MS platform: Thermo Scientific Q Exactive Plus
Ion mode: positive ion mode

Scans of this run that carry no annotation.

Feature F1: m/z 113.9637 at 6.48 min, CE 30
          peak_mz RelativeIntensity
           68.205               999
           78.678               159
           80.393               170
           97.425               511

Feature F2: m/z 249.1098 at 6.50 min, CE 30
          peak_mz RelativeIntensity
           59.050                41
           84.081                50
           86.097                44
          120.081                64
          142.985                32
          147.044                61
          161.096                63
          188.069                31
          231.098                59
          249.110               999

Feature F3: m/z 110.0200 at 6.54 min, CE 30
          peak_mz RelativeIntensity
           50.639               579
           69.574               999
           97.426               732

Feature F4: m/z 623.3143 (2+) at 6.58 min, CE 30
          peak_mz RelativeIntensity
           87.044                31
           91.039               112
           97.028               400
           97.426                44
           99.044                34
          109.028                43
          115.039               306
          127.039               238
          128.070                88
          133.050                68
          145.050               409
          156.102                41
          161.133                35
          163.060               234
          223.061                37
          241.071                52
          255.211                58
          259.082                73
          295.102               364
          296.106                33
          325.112               162
          430.331               114
          591.374                43
          592.384               722
          593.388               169
          606.363                63
          610.395               155
          754.436               999
          755.439               300
          756.438                47
          772.446               202
          773.452                57

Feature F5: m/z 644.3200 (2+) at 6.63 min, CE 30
          peak_mz RelativeIntensity
           91.039               260
           97.028               975
          115.039               686
          123.080               213
          127.039               583
          133.049               185
          135.080               498
          145.050               999
          147.081               295
          147.116               104
          149.096               191
          161.132               226
          163.060               541
          241.071               157
          255.211               715
          256.214               103
          259.081               156
          273.221               468
          295.102               817
          325.113               330
          412.320               429
          413.324               111
          435.273               237
          443.315               197
          472.342               303
          473.346                93
          557.346               115
          574.373               881
          575.378               238
          605.369               330
          606.371                88
          634.395               612
          635.401               152
          652.404               295
          814.459               318
          815.459                90

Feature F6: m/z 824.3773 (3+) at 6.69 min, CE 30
          peak_mz RelativeIntensity
          179.082                33
          182.093                55
          186.089                43
          192.257                28
          194.064                30
          197.092               144
          210.087                92
          211.120                55
          239.084                94
          239.112                37
          267.079                76
          268.129                55
          281.124                28
          286.138               121
          321.129                27
          328.162               156
          333.976                28
          345.189                37
          346.322                28
          350.001                32
          375.174                29
          466.204                34
          529.301                26
          581.231                34
          584.793                34
          644.333                26
          721.442                32
          819.040                44
          819.369                50
          824.379               999
          942.438                29
         1015.474                30
         1053.492                59
         1063.969                34
         1346.299                29
         1361.519                33

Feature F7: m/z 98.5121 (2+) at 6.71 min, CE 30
          peak_mz RelativeIntensity
           55.055               170
           56.943                49
           57.034                63
           57.935                83
           68.483               161
           70.066               175
           71.049                86
           72.937               117
           78.497                44
           79.054               274
           81.070               999
           87.004               277
           96.010                64
           98.512                59
          111.273                47
          113.963               131
          129.215                56
          131.974                70
          160.949                60
          189.372                49
          192.932                67

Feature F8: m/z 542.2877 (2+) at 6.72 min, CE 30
          peak_mz RelativeIntensity
           81.034                51
           85.029               754
           86.097                90
           91.039               152
           97.028               577
          100.076                55
          109.028                51
          114.091                74
          115.039               484
          127.039               341
          133.049               155
          136.076                58
          145.049               692
          156.102                52
          161.132                86
          163.060               361
          223.060                46
          241.071                97
          255.211               234
          259.080                87
          273.220                75
          277.154                55
          295.103               438
          325.113               209
          422.228                70
          430.331               335
          431.335                81
          435.273                48
          448.342               499
          449.344               122
          545.343                49
          592.384               880
          593.388               264
          594.392                46
          610.395               999
          611.399               323

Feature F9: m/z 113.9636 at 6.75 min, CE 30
          peak_mz RelativeIntensity
           61.917               232
           66.078               230
           68.205               999
           74.650               198
           82.707               203
           97.424               756

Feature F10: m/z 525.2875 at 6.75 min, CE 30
          peak_mz RelativeIntensity
           68.043                19
           70.066                15
           72.081                 7
           86.096                 7
          525.288               999

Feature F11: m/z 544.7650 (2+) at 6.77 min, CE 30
          peak_mz RelativeIntensity
           83.049                36
          100.076                40
          161.132                75
          457.205               182
          457.707                68
          535.760               999
          536.262               440
          536.762                76
          544.766               347
          659.200                37
          753.281                36
          943.445                49

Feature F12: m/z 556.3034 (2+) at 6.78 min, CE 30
          peak_mz RelativeIntensity
           81.034                46
           85.029               299
           86.097                48
           91.039                41
           97.028               214
           97.427                57
          100.076               165
          109.029                44
          115.039               159
          116.504                48
          118.506                65
          127.039               133
          128.071                54
          145.050               208
          147.117                41
          151.039                92
          156.102                71
          161.132               110
          163.060                63
          255.211               206
          256.213                55
          273.221                92
          295.103                80
          430.333               135
          448.342                78
          449.345                74
          592.383               100
          593.394                39
          610.397                80
          611.396                57
         1048.532               801
         1049.540               456
         1050.533                60
         1066.543               999
         1067.548               556
         1068.542               149
